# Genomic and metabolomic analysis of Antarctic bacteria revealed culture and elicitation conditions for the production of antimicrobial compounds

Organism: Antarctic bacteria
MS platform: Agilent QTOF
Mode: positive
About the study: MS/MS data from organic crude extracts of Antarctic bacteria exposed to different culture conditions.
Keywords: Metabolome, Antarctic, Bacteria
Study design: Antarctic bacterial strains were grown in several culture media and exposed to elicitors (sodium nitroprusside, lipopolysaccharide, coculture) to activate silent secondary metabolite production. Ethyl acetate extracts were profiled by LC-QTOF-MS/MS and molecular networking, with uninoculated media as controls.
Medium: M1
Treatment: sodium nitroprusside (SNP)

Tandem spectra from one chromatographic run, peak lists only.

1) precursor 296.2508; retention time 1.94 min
92.9315 999
139.1092 828
240.2261 774
140.0692 522
229.1001 521
155.1406 442
57.0687 405
255.1300 398
220.0622 353
109.1029 328
106.0688 318
279.1194 252
202.0845 239
241.1203 235
237.0540 226
269.0052 225
99.0795 215
279.2177 191
270.1129 179
198.1202 110

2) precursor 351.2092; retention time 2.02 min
351.2141 999
250.1979 43
225.1055 41
152.1466 38
333.1930 35
277.0206 32
249.1155 26
333.1577 25
158.9581 25
264.2901 19
281.1046 17
295.0964 16
337.1350 13

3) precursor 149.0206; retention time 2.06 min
92.0454 999
121.0529 412
96.0685 322
57.0506 290
133.0330 279
88.0929 262
91.0709 254
133.0851 243
93.0519 240
136.1010 237
81.0485 228
65.0554 227
67.0702 226
81.0858 178
69.0871 120
83.0686 43

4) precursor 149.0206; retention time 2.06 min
65.0571 999
121.0497 918
93.0532 887
81.0519 253
133.0649 240
81.0920 167
55.0704 155
102.9648 133
95.1040 131
95.0702 105
133.0329 103
137.1255 98
80.0461 85
107.0793 79
77.0555 78
129.0319 73
79.0717 70
116.0792 63
53.0555 51
55.8956 46
81.0792 45

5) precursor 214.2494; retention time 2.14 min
53.0384 999
91.0512 720
79.0519 659
128.0600 559
156.0780 542
143.0713 371
55.0556 354
188.0689 317
77.0394 289
145.0606 280
131.0462 248
54.0440 239
67.0533 217
166.0628 198
103.0523 181
146.0610 177
117.0655 167
105.0735 165
118.0737 163
171.0866 154
132.0777 142
93.0294 137
155.0798 136
57.0671 126
80.0539 123
65.0362 110
127.0527 90
159.0802 87

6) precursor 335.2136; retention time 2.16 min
335.2171 999
126.0899 403
135.1174 210
291.1044 179
208.1280 175
300.2887 174
223.1247 156
318.2356 150
148.1204 135
301.3030 128
320.2150 120
130.0762 114
97.0693 91
196.0812 84
282.1778 83
189.1264 80
235.0401 61
122.1098 60
187.0844 58
264.1676 49
261.1463 49
221.1066 48
195.0947 48
307.0617 47
225.0606 44
128.8251 27
239.1834 19

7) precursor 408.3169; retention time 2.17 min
408.3229 999
372.3470 98
133.0844 90
124.0940 49
85.0979 37
373.3514 31
355.2246 23
393.1587 22
153.1234 22
88.0801 22
368.2253 20
155.1075 18
95.0896 18
390.2522 17
71.0098 16
85.0626 15
378.6727 14
306.2105 13
354.3316 10
325.0616 8
209.1357 8
97.0662 7

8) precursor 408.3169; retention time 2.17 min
372.3459 999
408.3223 520
373.3515 360
354.3380 274
355.3337 80
374.3557 77
276.1883 74
246.2018 68
73.0624 57
389.6963 42
110.0329 42
203.1401 41
85.0315 39
89.0628 39
327.2010 38
351.3173 33
255.2138 33
314.1212 32

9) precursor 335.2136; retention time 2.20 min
129.0493 999
317.2047 647
209.1176 534
195.0964 490
319.2990 390
99.0799 347
137.0935 294

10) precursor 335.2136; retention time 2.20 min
335.2186 999
266.2414 297
109.0667 237
289.0868 175
289.2437 140
71.0821 107
183.0765 91
168.0971 84
97.1005 83
233.1370 82
141.1245 80
129.9827 76
319.0861 69
77.0432 52
228.2309 50
96.0844 50
319.2401 48
126.0895 48
317.2354 45
220.1285 41
236.0168 37
155.0851 33
195.1040 30
289.2087 22
293.0843 14

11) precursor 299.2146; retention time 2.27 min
100.0731 999
297.0765 917

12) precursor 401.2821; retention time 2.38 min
401.2809 999
86.0921 104

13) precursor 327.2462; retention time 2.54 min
71.1012 999

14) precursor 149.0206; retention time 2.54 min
121.0494 999
89.0794 844
93.0543 556
69.0871 517
65.0553 406
81.0538 265
122.0501 239
53.0553 201
93.0871 201
67.0730 162
133.0379 114
95.0663 80
79.0738 79
55.0350 69
81.0882 67
106.0924 62
123.0495 43
107.1027 36
83.0617 35
96.1141 32

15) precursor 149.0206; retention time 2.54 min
65.0565 999
53.0543 473
51.0382 183
77.0552 121
66.0606 81
93.0515 73
63.0378 67
75.0377 45
79.0753 40

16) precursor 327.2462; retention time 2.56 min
126.0322 999
310.3482 366

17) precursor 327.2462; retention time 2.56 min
106.1035 999
310.3381 758
147.1337 657
89.0772 576
88.0990 439
311.3358 239
325.3511 156

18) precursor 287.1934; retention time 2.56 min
58.0824 999

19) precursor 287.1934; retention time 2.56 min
147.1351 999
193.1227 631
112.0652 464

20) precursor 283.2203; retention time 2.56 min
145.1073 999
133.1039 623

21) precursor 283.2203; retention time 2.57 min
90.0822 999
71.1020 599
168.1241 227
258.1156 195
95.1033 98

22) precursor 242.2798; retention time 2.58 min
242.2830 999
57.0702 127
85.1016 60
71.0832 25
202.1257 8

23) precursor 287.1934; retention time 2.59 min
287.1956 999
269.2204 72
125.0542 66
271.1984 43
123.1097 43
105.0583 32
262.2310 7

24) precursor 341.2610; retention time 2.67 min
341.2641 999
106.0880 134
101.0554 103
57.0712 35
325.1409 20
256.8611 18
339.6947 16

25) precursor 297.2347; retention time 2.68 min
253.1457 999
98.1003 813
208.0901 692
85.0999 559
116.1100 499
282.2882 465

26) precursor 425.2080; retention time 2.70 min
425.2122 999
95.0846 207
315.1512 64
365.1842 50
184.9861 50
329.1775 43
235.1636 39
138.1283 30

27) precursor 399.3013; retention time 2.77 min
399.3045 999
122.0684 137
332.2217 41
373.2648 21

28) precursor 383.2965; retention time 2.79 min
383.3010 999
326.3058 67
113.0695 58
274.1564 37
228.1006 35
148.0912 24
351.7076 21
170.0939 17
189.1304 13

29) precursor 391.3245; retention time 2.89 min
391.3287 999
193.1154 115
125.1316 105
190.0987 90
377.2805 83
375.2040 61
279.9464 60
308.2909 52
266.9637 50
352.1730 47
83.0927 44
240.0124 42
164.1046 22

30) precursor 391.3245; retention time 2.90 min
391.3287 999
197.1361 180
155.0948 162
112.1104 137
302.2541 130
189.0378 119
267.1912 115
179.1357 112
305.2155 97
221.1741 84
194.1112 80
180.1340 77
377.2505 75
262.1813 74
321.2513 66
361.2255 66
225.1613 47
375.3163 42
376.2572 42
257.2220 40
204.1858 37
281.1335 37
333.2822 36
94.0247 31
109.9679 27
64.9774 20
243.7803 20

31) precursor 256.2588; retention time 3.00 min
130.1224 999
213.2377 828

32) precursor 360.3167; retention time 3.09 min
122.0950 999
105.0688 300
71.0830 237
106.0723 181
57.0679 165
185.1966 118
123.0985 116
240.2365 80

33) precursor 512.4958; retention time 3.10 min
256.2632 999
283.2612 796
264.1581 275
279.2390 245
509.7264 133
274.2801 130
510.8042 124
70.0663 109
281.8529 107
229.2349 98
284.2599 94
160.1028 76
133.0896 58
234.1137 52
255.2349 44

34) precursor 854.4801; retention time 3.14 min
854.4849 999
418.1660 145
386.1748 137
798.3908 108
798.4590 84
289.9980 40
852.2433 35

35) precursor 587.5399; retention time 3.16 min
587.5486 999
587.4294 17
586.6011 8
587.3798 8
587.4741 7
587.7256 6

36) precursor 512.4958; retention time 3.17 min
256.2608 999
283.2616 873
257.2603 333
88.0710 140
312.3283 137
329.2167 111
228.2267 96
274.2706 76
509.3432 73
134.0858 61
285.2644 54
57.0711 51
85.1029 48
311.2894 46
284.3019 44
102.0932 37
284.2812 32

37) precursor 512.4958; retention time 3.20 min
512.5021 999
283.2646 71
256.2641 58
430.9034 42

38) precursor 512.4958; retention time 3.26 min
256.2634 999
283.2632 796
274.2718 337
257.2668 262
70.0618 252
57.0679 174
368.3127 161
311.2907 150
284.2698 144
450.4552 111
88.0759 104
228.2301 94
493.7331 65
284.8798 60
73.0618 53
258.2659 48
83.0839 44
262.2182 37

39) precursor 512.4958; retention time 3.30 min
256.2572 999
289.1708 915
228.2309 283

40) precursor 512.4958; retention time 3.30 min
512.5011 999
283.2658 293
256.2589 96
257.2630 83
70.0670 68
284.2628 47
228.2320 39
102.0900 37
133.0834 36
234.1445 26
88.0752 18
496.7105 17
284.3135 16

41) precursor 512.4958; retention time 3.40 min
256.2589 999
283.2675 406
209.1912 256
357.2559 188
311.2956 180
95.0840 135
510.9453 97
284.2614 90
509.7025 67
379.9084 61

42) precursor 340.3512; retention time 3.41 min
340.3560 999
73.0445 206
57.0701 156
324.0092 92
74.0941 49
316.3556 27
324.3265 27
81.0671 25

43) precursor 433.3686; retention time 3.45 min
97.0983 999
156.1712 701
73.0330 657
174.1903 631
69.0672 607
68.0557 515
59.0615 431
433.3694 313
172.1161 307
209.1124 171
351.2310 164

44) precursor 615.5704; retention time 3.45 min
615.5776 999
307.2574 21
76.9429 16
600.2059 12
501.2821 10
429.0797 9
204.1734 9
333.1849 9
374.3214 8
203.1251 6
376.2506 5

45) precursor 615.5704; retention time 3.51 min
615.5789 999
543.4280 19
431.2531 11
121.0844 10
596.6619 6
203.1310 5
612.6714 5

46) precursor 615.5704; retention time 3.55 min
615.5793 999
101.0932 19
314.7366 17
196.2040 16
73.0634 16
278.0519 12
381.3744 7

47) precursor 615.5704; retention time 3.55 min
615.5794 999
284.2951 34
336.3329 25
289.1857 22
195.1100 20
600.5765 17
71.0482 12
157.0982 11

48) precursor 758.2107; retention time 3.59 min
281.0516 999
504.1052 518
503.1215 470
503.1012 470
505.1006 371
429.0866 370
282.0518 361
355.0694 314
283.0493 286
430.0956 260
415.0405 243
341.0234 213
308.2167 199
212.2310 194
221.0843 187
187.1275 142
302.3024 139
506.1183 132
371.1035 129
507.5137 120
507.1224 119
728.6992 116
453.4849 112
89.0581 103
296.1128 92
446.1090 89
157.0724 81
521.1162 77

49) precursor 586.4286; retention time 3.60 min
586.4350 999
474.3081 799
70.0640 570
552.5106 510
283.2577 504
531.3859 455
420.2369 430
179.1679 368
171.1527 357
530.3917 335
573.4874 256
473.4421 209
279.2237 208
284.3022 190
475.1541 164
179.1447 136
256.2581 129
418.2480 103
227.2344 92
553.5018 73
363.1580 51
555.4147 45
555.8145 31

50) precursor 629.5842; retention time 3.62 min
59.0578 999
59.0459 783
117.0887 650
393.7956 636
454.3153 600
123.1170 521
265.1946 478
519.9323 331
627.0826 311
587.4362 299
624.4432 229
586.4352 203

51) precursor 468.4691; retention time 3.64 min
468.4743 999
230.2488 131
231.2558 63
265.9584 61
212.2010 45
283.2605 44
57.0710 29
62.9922 28
212.2404 16
450.4543 14
89.0561 14
362.9950 13
358.3785 11
232.2471 9
203.2228 7
266.9839 7
113.0932 5
